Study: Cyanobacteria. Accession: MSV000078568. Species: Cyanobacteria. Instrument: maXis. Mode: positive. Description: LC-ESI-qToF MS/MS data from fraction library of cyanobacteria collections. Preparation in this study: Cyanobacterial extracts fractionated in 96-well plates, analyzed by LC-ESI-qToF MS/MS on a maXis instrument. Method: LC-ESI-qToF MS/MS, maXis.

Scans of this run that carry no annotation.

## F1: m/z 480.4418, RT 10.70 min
141.1204	3036
158.9578	2595
197.1005	2340
200.8789	2722
226.9539	3987
228.2344	2530
256.2593	9999
257.2683	2215
284.3006	6012
288.9139	2911
294.3649	2530
343.0829	3036
347.1383	2405
372.1785	3036
439.1563	2784
441.2975	6202
442.2932	2595
455.4561	2595
461.3400	2405
463.5225	3291
476.8036	2784
478.5258	2405

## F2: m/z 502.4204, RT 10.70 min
123.0892	1914
125.9358	2248
158.9643	2535
184.8898	3828
185.8885	2010
226.9540	3779
235.1336	1865
263.1265	2105
295.9376	2295
302.1761	2010
318.8776	2248
320.8631	3204
363.9339	2487
388.8447	1961
408.8508	2201
437.1111	1818
437.1860	3873
442.2997	1865
499.2621	1961
500.2587	2487
500.5266	9999
500.7974	1961

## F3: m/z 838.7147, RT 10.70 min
158.9637	2351
200.9503	709
226.9499	9999
293.1473	741
362.9247	2062
400.7950	709
430.9140	1981
434.8383	870
498.9015	2351
566.0305	966
566.8975	2802
568.8748	692
609.8701	724
628.3884	709
634.8734	1787
695.9557	901
702.8646	2575
770.8363	982
771.7581	1095
771.8632	789
773.6887	757
834.7618	709

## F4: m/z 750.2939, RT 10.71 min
158.9683	793
226.8849	693
226.9552	2005
227.9593	678
242.9335	736
243.9253	707
352.7894	693
362.9369	1082
364.9352	750
443.2108	693
447.8901	837
456.8332	779
474.9369	952
529.7086	707
693.3450	967
709.3792	9999
710.3828	4431
711.3859	5410
711.5181	721
712.3873	2424
713.3808	1068
746.8455	1400

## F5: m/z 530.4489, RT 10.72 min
135.0547	5929
158.9653	5579
162.9390	5229
185.8883	4650
226.9522	8020
227.9563	6392
277.8960	4650
290.9062	5696
291.0861	4650
381.1422	5812
393.2652	4650
397.2373	5579
418.8661	5116
447.7595	5000
481.5167	5462
482.5259	5929
487.3419	4883
515.3344	6045
527.4575	5696
528.2347	5579
528.3243	4650
528.5469	9999

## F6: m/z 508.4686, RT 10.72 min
128.9483	5325
135.0039	4348
226.9520	9347
230.1699	5109
242.2839	5219
256.2620	4348
257.2587	4567
274.7964	4131
284.2967	9999
285.3079	4457
294.9353	7501
310.3359	4131
310.8339	5435
340.3570	8043
371.1671	5977
384.3034	5000
394.9679	5325
439.1354	4241
451.7476	5977
505.3276	4131
506.2406	5325
506.4645	4457

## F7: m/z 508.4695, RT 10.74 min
174.8046	3686
181.1520	2457
226.9517	9999
242.2842	2849
254.2865	2625
256.2658	7708
258.2751	2737
284.2936	4078
284.8192	2793
332.1326	2513
352.8010	2849
368.2771	2625
371.1591	7708
419.3433	2681
442.8900	2457
478.5742	2569
505.3595	2737
505.5042	4467
505.8318	2737
506.2665	3017
506.5547	4024
506.8032	3129

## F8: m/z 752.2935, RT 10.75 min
90.9769	755
158.9638	856
226.9501	1553
242.9165	711
270.9048	711
324.8723	842
362.9276	726
457.8380	1074
483.3662	740
590.3522	856
693.3570	827
694.3431	784
695.3560	886
709.3771	9999
710.3846	6166
711.3820	6225
712.3802	2176
713.3896	1944
749.0226	696
749.5027	1161
750.4211	900
750.5262	1001

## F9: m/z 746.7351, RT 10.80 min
216.9299	862
226.9523	3642
227.1429	715
236.1348	927
263.1266	732
320.8638	1236
356.1879	748
362.9224	1366
369.1826	715
371.1607	813
375.1831	781
528.8574	781
576.1268	796
603.5083	862
635.8988	732
683.0027	829
693.3337	1252
694.3492	781
709.2750	829
709.3787	9999
710.3812	2651
711.3856	1610

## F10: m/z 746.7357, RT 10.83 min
111.0440	585
135.0063	766
158.9641	1365
200.9551	599
215.1236	724
226.9503	1686
235.1402	710
263.1252	752
270.3186	821
433.1677	613
490.2459	710
547.0371	668
613.3448	627
653.3120	641
693.3477	947
696.8276	696
706.8284	682
709.3799	9999
710.3860	3703
711.3862	1532
740.7798	627
744.8283	1044

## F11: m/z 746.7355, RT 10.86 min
158.9633	1872
226.9522	2190
264.1245	762
267.8503	889
272.9945	857
294.9384	778
312.2491	651
455.3132	698
460.2288	857
472.8872	666
492.5478	730
608.7784	666
653.3300	746
693.3357	841
694.3481	698
695.6818	682
709.3774	9999
710.3823	3222
710.4454	698
711.3815	2158
726.6776	809
744.8336	1111

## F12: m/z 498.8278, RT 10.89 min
60.9194	501
158.9661	926
184.8885	490
200.9496	555
207.0662	599
226.9527	9999
252.8746	555
271.1145	457
294.9401	1002
297.3466	577
320.8568	588
362.9227	2135
375.2141	512
388.8605	915
414.3055	468
430.9084	599
434.8928	501
455.3199	806
495.5636	1133
495.8436	806
495.9867	697
497.2417	479

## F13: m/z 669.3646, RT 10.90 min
158.9621	1929
205.1064	1929
226.9506	9999
227.9596	2062
283.2630	2149
339.8730	1842
352.8459	3070
362.9240	4386
371.1661	2237
418.9767	1886
430.9167	6886
431.9224	2808
466.9182	2324
469.7821	1886
498.8963	2631
567.9029	1886
592.8450	2062
640.4324	2411
666.2619	2017
666.5034	2062
667.4033	4737
667.5441	2631

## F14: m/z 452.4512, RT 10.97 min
158.9683	6893
167.0031	5268
190.9858	6349
227.9565	5540
242.2797	9999
247.1028	6893
261.0224	8918
280.9900	5540
294.9356	5406
295.2023	5540
314.8715	6756
320.8674	7430
371.3194	5946
385.1733	7430
385.2680	6893
387.9169	5674
388.8935	6893
432.7042	5540
442.6625	6215
449.2561	5268
450.3253	5406
450.7505	5809

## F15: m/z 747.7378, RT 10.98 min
135.0133	503
181.0850	628
215.1383	576
226.9512	1351
388.8528	576
486.8286	586
540.8911	544
599.2677	544
610.9229	544
645.2266	534
655.3453	503
679.4866	513
693.3503	1204
708.8354	597
708.9785	513
709.3785	9999
710.3798	4345
711.3818	3142
712.3816	922
744.5385	618
744.8238	534
745.8310	974

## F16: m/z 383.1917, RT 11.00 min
121.9617	586
143.1468	621
153.0159	586
163.0436	690
179.0508	540
200.0482	563
205.2378	563
217.1046	1172
231.1185	782
243.1197	586
247.1347	575
261.1467	701
274.1476	552
315.2137	965
316.2098	1322
317.2108	1000
342.2210	9999
343.2253	1770
344.2199	3437
345.2206	540
381.1220	586
381.3608	540

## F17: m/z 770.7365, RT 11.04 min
72.9231	922
158.9647	2066
223.0380	1181
226.9515	9999
263.1306	1162
266.1700	1070
277.1804	1346
362.9276	4814
387.3961	996
430.9128	8432
431.9132	1457
432.9281	959
451.2917	1384
473.2954	1070
494.1405	1015
498.9007	9115
499.9008	1125
566.8878	7529
634.8699	5624
669.4610	1070
703.8799	1310
767.7510	941

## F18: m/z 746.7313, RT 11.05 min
158.9656	864
189.1696	541
200.9483	611
226.9511	702
229.9651	518
252.8765	507
257.1475	507
268.9694	495
298.9135	599
334.1632	599
430.9200	657
601.1890	645
633.4372	576
648.8616	518
653.3083	622
664.1732	541
693.3420	599
694.3488	749
709.3797	9999
710.3831	2983
711.3766	1141
744.5423	541

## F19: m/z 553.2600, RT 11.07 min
158.9657	336
271.1527	364
385.1594	846
420.7592	336
420.8828	490
441.2160	1532
441.2869	350
442.2183	469
457.0258	378
488.7457	434
491.3830	490
492.3879	364
497.2789	9999
498.2814	3869
498.3612	364
499.2866	1036
508.5413	749
541.3331	385
550.6257	1246
551.3572	1022
551.3984	343
551.6310	357

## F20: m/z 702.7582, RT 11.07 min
158.9660	2688
160.9717	1273
226.9522	8119
313.2956	950
345.1696	1495
362.9265	3454
363.9332	1273
423.8959	950
429.4038	1111
430.9132	9999
431.9047	1273
498.8973	2162
566.8902	1798
567.8799	1354
570.1775	1091
634.8878	1192
669.4603	3615
669.9742	1313
670.4703	1172
698.9847	1010
699.4850	1899
700.4639	970

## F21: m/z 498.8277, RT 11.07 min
84.1097	530
158.9650	1578
184.8807	960
222.0704	497
226.9523	9999
227.9584	442
254.2806	453
270.2832	453
287.3035	485
293.9664	585
294.9439	673
333.1203	485
362.9268	1909
388.8549	485
430.9153	795
456.3199	464
468.3605	497
495.5345	695
496.3288	695
496.5352	1126
496.8117	485
496.8250	453

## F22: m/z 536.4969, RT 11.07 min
128.9532	4679
170.9638	5530
226.9622	6065
249.7914	4469
254.2901	4574
256.2646	6381
265.9638	4789
284.2960	7977
302.1843	4894
308.1147	4363
312.3382	4574
317.9055	4894
419.0180	4574
443.2538	5105
445.3343	4469
453.7744	5214
492.5626	4574
495.2785	4789
510.4281	5640
522.5710	4789
533.4125	5530
534.5637	9999

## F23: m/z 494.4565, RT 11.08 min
158.9610	4875
184.8874	1598
220.9509	1557
226.9529	9999
242.2467	5079
256.2651	2130
270.2742	3442
284.3105	1598
286.8618	1557
319.8030	1598
320.8644	1844
334.7786	1639
336.8025	1639
373.2090	1884
380.1455	1803
381.3220	1803
381.7963	1598
453.7771	1844
455.3342	1598
465.7744	1803
491.5257	2090
492.3731	1598

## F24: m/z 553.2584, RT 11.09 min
441.2182	1060
491.3813	327
497.2795	9999
498.2833	2441
499.2817	832
508.5374	447
550.6296	1722
550.7137	487
551.6273	1167

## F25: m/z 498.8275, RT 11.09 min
158.9635	3352
184.8918	676
203.8974	581
223.2673	810
226.9521	9999
227.0476	608
228.9587	810
252.8718	1067
289.0787	649
294.9376	1041
320.8586	1054
362.9293	2189
362.9699	743
371.1593	662
388.8586	1175
495.3336	1311
495.5308	959
495.8348	608
496.3126	2391
496.5386	784
496.8400	608
497.2738	784

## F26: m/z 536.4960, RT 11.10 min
158.9634	5873
185.8917	3651
200.1892	3096
226.9470	4762
249.8639	4048
284.2945	9999
297.3267	3333
301.2168	3414
315.1478	3255
334.9756	4287
340.3656	5716
369.1760	3651
399.8289	4048
466.8247	3492
467.5430	3570
472.3357	3096
482.5277	3255
487.3262	3492
492.5462	6030
532.5136	3096
534.2452	3096
534.5671	3729

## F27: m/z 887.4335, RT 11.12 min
181.0506	1404
226.9511	9999
252.8832	1404
329.2455	1265
430.9126	2612
460.2291	2360
498.9169	1433
515.2435	1910
548.8832	1489
575.2567	1292
592.8073	1404
593.2725	1292
609.2774	1882
660.3231	1433
679.4932	1292
725.7101	1573
751.0103	1433
817.9063	1489
831.6566	1321
875.5905	1348
884.5875	1770
885.5546	1348

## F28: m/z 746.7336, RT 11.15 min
158.9659	1152
226.9501	2477
254.9758	732
293.2024	732
294.9394	810
320.8607	810
321.0068	763
379.3309	857
388.1996	810
409.3869	919
464.3506	795
479.0999	841
524.6015	732
540.8901	779
591.5022	826
592.4725	763
693.3522	1339
709.3780	9999
710.3805	2553
711.3829	3737
743.5025	779
744.8367	2398

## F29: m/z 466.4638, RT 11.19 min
153.0505	5528
158.9659	5528
185.8862	4354
226.9578	5528
228.9677	4823
242.2797	5766
260.9465	4471
270.3194	4471
313.7786	6352
351.2188	4235
352.7980	4942
363.9297	4942
397.2228	4823
399.2004	5528
399.2521	4707
427.2749	4823
429.3299	5059
463.2949	8942
463.7855	5647
464.3513	4354
464.5175	9999
464.7631	5059

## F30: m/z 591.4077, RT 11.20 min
158.9660	2803
184.8909	3736
226.9512	3504
252.8758	5000
253.8877	2335
271.9023	2288
276.1848	2615
281.9091	2288
291.1350	2523
320.8708	4016
367.2785	2429
388.8475	4202
456.8439	4391
524.8212	3129
588.4067	2335
588.4519	2429
588.5093	2943
588.5416	3269
589.3958	9999
589.5243	2383
589.7548	2803
591.4058	5091

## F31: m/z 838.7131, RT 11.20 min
54.9934	823
158.9638	2049
161.8164	771
214.1478	876
226.9509	9999
252.8804	788
276.9460	771
286.8893	823
362.9241	2276
430.9135	3625
432.9168	1523
498.9004	2031
566.8906	1821
567.2921	1138
567.9078	876
634.8763	2593
635.8610	1103
702.8545	1874
705.4775	876
749.0057	823
761.7822	858
770.8549	2417

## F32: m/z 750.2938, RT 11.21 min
158.9635	374
226.9489	928
391.0876	395
447.9025	409
452.4563	312
499.1932	360
521.2308	353
524.2200	326
653.3007	471
653.3145	416
670.0808	395
680.4749	305
693.3480	630
695.3416	360
709.3803	9999
710.3856	3999
711.3814	5102
712.3839	2771
713.3845	783
746.8434	1088
747.5751	360
747.8525	922

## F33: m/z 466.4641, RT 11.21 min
192.9937	3524
214.2527	6148
226.9526	3279
240.2696	3361
266.9667	3770
283.3175	3279
367.3242	3195
422.1040	3606
428.2631	3195
449.0130	3114
463.2461	2950
463.2946	9999
463.3340	4262
464.3303	3279
464.4394	2623
464.4909	5000

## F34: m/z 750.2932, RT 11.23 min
214.1154	444
217.0841	479
226.9536	994
271.3311	461
328.9313	488
388.8470	479
397.0797	488
465.2304	444
467.3059	586
653.3204	417
693.3533	745
695.3391	523
696.3408	497
709.3814	9999
710.3812	5644
711.1815	444
711.3803	7304
712.3787	3044
712.5076	506
713.3922	497
746.8459	1065
747.8532	1242

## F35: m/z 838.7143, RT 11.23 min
146.1240	939
158.9641	829
173.0910	810
175.9623	829
202.2383	865
226.9517	9999
227.9521	1326
257.1413	865
294.9375	1362
362.9279	1492
430.9143	2634
498.9078	1050
522.6346	1068
566.8865	2837
566.9384	1418
567.8894	902
568.8876	958
603.5926	958
634.8798	976
635.8348	976
702.8616	2744
836.5530	976

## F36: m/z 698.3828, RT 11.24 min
145.0507	1131
158.9628	1626
226.9500	9999
294.9431	1070
294.9771	1131
301.8730	1029
311.2974	1255
322.8708	926
362.9255	1091
388.8509	905
430.9136	6645
430.9714	967
446.7338	1399
462.8812	905
498.9026	1564
566.8867	4506
629.0487	885
629.0836	987
634.8672	2077
669.4556	926
696.4005	1152
696.6581	1749

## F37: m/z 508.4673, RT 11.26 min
130.1241	4772
158.9657	5681
226.9521	7045
241.2695	5454
255.2874	4431
256.2640	7954
257.2639	5000
284.2955	8067
285.2966	9999
306.8967	4318
340.1596	4772
356.3913	4545
364.8029	7386
369.7875	5227
429.3253	4318
435.3498	5000
439.1484	7158
455.9882	5113
475.3153	6590
502.5367	4886
505.3422	6704
506.5271	7499

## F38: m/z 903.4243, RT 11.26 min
158.9650	2038
226.9518	9999
249.1626	770
269.0870	803
298.1194	963
362.9300	2729
430.9194	1428
431.9186	803
461.2812	835
473.2458	882
480.2261	995
483.0780	738
498.9008	1733
515.2430	787
531.2498	867
566.8796	1011
575.2680	882
591.4800	1236
633.5685	899
634.8757	1349
702.8536	1396
770.8494	1798

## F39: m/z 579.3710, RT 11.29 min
158.9684	8888
215.1009	5654
226.9606	5047
242.9263	4846
256.2711	5149
270.3096	4948
278.1790	5252
282.3097	4747
285.2945	6564
354.8981	5957
378.9013	4543
379.9130	4846
492.5406	9999
536.5828	5149
538.9839	4444
576.3766	4444
576.4774	4444
576.6491	5654
576.8785	5047
577.3541	8281
577.4261	7675
577.6117	9085

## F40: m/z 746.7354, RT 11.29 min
200.9507	503
226.9506	1505
242.9263	363
362.9228	682
388.8748	313
447.9126	418
553.3730	350
575.3548	307
612.9180	332
626.9746	412
679.4519	418
693.3435	338
709.3809	9999
710.3849	3015
711.3821	1290
744.8273	571
744.9421	319
745.1703	307

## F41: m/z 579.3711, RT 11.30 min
122.0958	3688
158.9614	9999
226.9557	4097
238.9200	3933
242.2814	3852
250.8808	3278
252.8704	4181
254.2918	3359
271.1870	4016
272.9726	3688
284.2849	3443
296.1506	3278
310.9155	3198
362.1701	3278
395.2894	3278
447.8997	3523
492.5504	3607
519.5684	3278
536.5751	9261
576.5865	3198
576.8854	3852
577.3590	7704

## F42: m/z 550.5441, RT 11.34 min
216.9208	5000
226.9515	4894
230.2583	4687
232.1313	5105
242.9263	4582
308.2302	4687
344.1502	4687
412.1462	5417
415.8430	4582
417.2442	5729
420.8942	4687
464.5320	5312
466.9536	4792
485.3864	5312
491.3981	5105
497.2731	7706
504.2370	4687
504.9403	5105
519.8274	4792
548.3340	9999
548.4462	7604
548.5781	5939

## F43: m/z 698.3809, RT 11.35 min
158.9641	2871
226.9522	9999
272.2044	1037
311.2928	944
362.9284	1630
363.9264	1352
366.4439	944
430.9149	6756
498.9013	4406
564.7888	963
566.8926	8390
633.4927	1093
634.8811	2203
656.9995	982
660.9380	944
665.4324	1037
669.4631	1278
687.5117	944
694.4584	963
695.6808	1278
696.5150	1352
696.6454	4092

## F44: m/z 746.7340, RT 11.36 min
158.9645	727
176.0414	727
200.8602	470
226.9503	1330
237.1950	470
253.7325	481
320.8664	548
362.9325	593
387.2171	481
404.9390	481
465.2100	503
475.2970	682
567.2838	716
693.3537	884
709.3799	9999
709.5073	514
710.3854	3423
711.3829	1163
738.5047	492
742.8265	738
743.5059	1208
744.8280	1052

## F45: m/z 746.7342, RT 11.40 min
144.9984	488
158.9624	1693
226.9537	934
274.9166	665
338.1743	529
378.9008	592
416.2781	540
432.9131	498
458.3213	550
522.2313	582
542.7894	561
577.3960	540
625.8552	561
634.0515	509
676.8881	509
693.3516	1267
709.3842	9999
710.3851	2326
711.3837	924
728.7953	550
743.5106	1007
744.5151	571

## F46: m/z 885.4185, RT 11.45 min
113.1365	2592
159.9732	1990
226.9505	9999
227.9686	2128
245.2015	2221
252.1295	2128
294.9357	2268
357.1389	2083
362.9240	2128
405.3060	2221
430.9069	2036
465.2040	2221
466.5366	4026
467.5351	2128
498.8988	4581
550.4919	2407
575.2618	2083
627.5763	2592
846.6836	2083
881.5563	2500
881.6099	2083
882.1218	2083

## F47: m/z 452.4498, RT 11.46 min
107.9626	4118
187.0339	8332
226.9535	9508
228.2696	3921
236.2973	3921
247.1001	4312
259.0275	6666
294.1096	5000
330.3041	4509
370.8200	9999
371.1599	6958
373.2128	3921
385.1750	5194
385.2334	5000
385.3037	4018
395.8038	5490
415.2827	4703
449.4745	4118
449.7335	5097
450.2391	4412
450.4132	4703
450.4799	4118

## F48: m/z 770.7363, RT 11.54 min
135.1176	779
158.9656	1864
159.1666	830
226.9521	9999
230.2492	626
244.1654	702
294.9362	907
323.7226	651
362.9316	3755
363.9333	804
430.9153	7944
473.0733	638
498.9027	8852
499.9022	958
500.9087	1494
566.8889	4228
634.8763	3640
637.6931	766
702.8643	1379
703.8619	996
720.9468	638
767.5139	779

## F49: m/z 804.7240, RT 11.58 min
158.9668	1004
183.9783	1229
197.1905	984
218.9235	1188
226.9516	9999
292.9710	1127
326.8774	1045
360.1129	1250
362.9285	1844
430.9087	1660
488.4238	1557
498.9037	2336
531.2541	2069
566.8880	2479
591.2698	2008
592.2643	2029
634.8693	2254
763.8312	1066
789.4583	5082
790.4651	3320
791.4844	1271
802.6766	963

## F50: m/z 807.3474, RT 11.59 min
158.9606	1600
226.9525	6486
362.9287	3183
430.9173	2348
498.8988	1687
515.2435	2609
531.2368	4279
532.2388	1861
533.2473	2835
534.2509	1391
559.2287	6348
560.2446	2191
591.2582	9999
592.2627	3201
593.2654	2660
609.2640	1774
634.8655	1374
729.4327	2348
730.4387	1426
789.4512	8156
790.4612	5932
791.4605	2348

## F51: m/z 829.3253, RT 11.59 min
158.9675	2610
226.9500	4153
349.2368	3345
362.9257	3271
537.2263	9150
538.2338	6100
555.2365	4740
556.2344	5256
556.8679	2646
558.8466	2463
569.2601	2242
581.2138	8088
582.2208	2903
587.2662	3640
588.2819	4888
599.2171	2610
613.2474	7315
631.2518	9999
632.2597	5221
742.6340	2684
754.6783	2352
797.4271	2389

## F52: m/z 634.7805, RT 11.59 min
124.8552	889
145.9675	741
151.1212	870
157.8960	796
158.9641	4834
163.1146	1000
173.0777	759
226.9505	9999
265.9654	852
294.9468	759
343.1756	944
361.2234	870
362.3476	852
362.9268	9760
362.9691	815
430.9128	6220
482.5372	1537
489.8852	815
498.9055	1686
536.6293	889
631.4443	796
631.5545	1203

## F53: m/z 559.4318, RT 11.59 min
70.0744	5608
158.9630	6062
218.9236	7574
226.9474	9699
227.9566	7878
352.9095	6820
357.1428	9999
411.3015	5608
425.1948	6516
457.2805	6516
477.8607	6970
486.3592	5454
493.1014	5608
495.2380	5304
518.9420	6666
526.3439	7574
549.1062	6062
556.4987	6062
556.5344	7574
557.0903	5608
557.3722	6820
557.5478	6516

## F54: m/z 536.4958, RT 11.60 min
180.9860	3007
227.9566	3565
239.1843	3147
254.2866	6362
263.1333	3637
263.2431	3147
265.9627	5383
268.2974	4404
268.3248	3496
270.3123	3705
284.2964	9999
299.3299	3147
330.0218	3216
401.9318	4404
430.9110	4335
459.3851	4264
520.5480	4753
521.5564	3147
532.8467	3287
533.3270	5733
533.8514	3565
534.5579	7342

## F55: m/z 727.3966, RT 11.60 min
216.9237	920
226.9532	1864
272.6962	541
320.8625	541
352.9170	575
362.9274	1174
389.2665	621
390.9881	495
420.8770	472
436.4754	506
437.1409	610
476.2742	518
613.3257	518
613.4391	967
618.8975	564
663.4091	690
685.4323	9999
686.4368	6386
687.4388	1887
698.4908	621
724.0405	633
725.0390	541

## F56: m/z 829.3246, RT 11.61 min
216.9240	5509
226.9505	9999
288.2215	2592
352.8967	3426
537.2203	6158
538.2252	5462
539.2339	3195
555.2336	7593
556.2368	5924
581.2141	9952
582.2179	6063
583.2139	3888
587.2630	4813
599.2084	2962
600.2429	2731
613.2458	6478
614.2418	3610
631.2468	6804
632.2538	3980
637.4160	2639
729.5850	3334
827.5312	2823

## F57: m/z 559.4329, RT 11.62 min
158.9706	4495
200.9723	4036
226.9506	9999
240.9141	4677
259.1619	3209
263.1205	3393
299.3163	3668
330.8372	3393
352.8937	3484
354.8844	4218
357.1442	5594
362.9276	3762
367.1517	3852
393.2068	4127
398.9056	3209
430.9265	3484
480.9676	4677
488.7849	4402
493.1273	3578
516.5107	3943
556.4499	4127
557.4417	6696

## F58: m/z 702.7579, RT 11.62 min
154.0613	821
158.9642	4213
226.9517	5019
227.9516	1102
345.1618	839
362.9292	3286
362.9731	874
363.9329	804
422.8882	821
430.9134	9999
431.9149	1643
491.8651	821
498.8974	4843
517.4880	839
566.8862	2447
567.8716	1189
634.8816	1817
639.4825	979
669.4601	839
698.4844	892
698.9839	2920
699.4883	1922

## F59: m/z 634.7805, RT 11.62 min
102.1259	853
158.9646	6952
159.9708	889
167.0676	998
173.9165	853
209.0555	1034
226.9510	9999
294.9400	1815
310.3085	817
347.1946	817
362.9293	9418
363.9381	889
430.9113	7348
431.9119	1271
432.9295	1161
498.9081	1016
536.5789	781
564.9952	781
565.2081	798
566.8878	1324
631.4257	1252
632.4419	889

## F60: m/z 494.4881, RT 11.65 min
157.0049	622
185.8890	566
199.0814	637
226.9518	9999
289.9002	651
292.9614	820
294.9387	1061
357.1500	580
362.9310	1061
386.3167	679
425.1264	679
425.1592	919
430.9093	622
434.4624	693
451.3857	749
455.3126	721
469.8782	622
489.8116	806
492.2529	735
492.5051	721
492.5472	948
492.6564	749

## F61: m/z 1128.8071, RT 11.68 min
146.1218	679
226.9506	2069
244.1034	758
264.9318	695
352.9029	1027
362.9272	821
378.9054	679
404.8425	695
430.9114	1722
432.9291	727
437.8579	727
447.1930	695
466.4079	837
466.5330	9999
467.5381	2986
468.5278	1090
566.8843	663
725.0140	758
768.0505	727
1025.8082	821
1033.6755	663
1093.9346	869

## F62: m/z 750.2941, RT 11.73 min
131.0181	711
147.1195	845
158.9861	800
226.9561	1348
233.1757	741
236.7385	829
270.3132	1052
447.8871	682
559.5372	770
566.8926	815
693.3452	1378
695.3432	992
709.3813	9999
710.3832	5390
711.0385	682
711.3797	7006
712.3869	1526
712.4560	666
713.3859	859
742.5823	666
746.8439	1955
747.8498	2118

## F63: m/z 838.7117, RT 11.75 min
158.9674	1694
226.9519	9999
227.9509	1301
228.9622	908
265.9665	696
294.9385	2057
319.3308	711
362.9247	2451
413.7768	680
430.9160	2798
431.0892	696
480.2451	696
518.8262	680
525.5564	696
552.2700	1028
553.2821	983
566.8876	2768
634.8845	2815
702.8668	2481
770.8475	1377
773.8258	892
773.8867	756
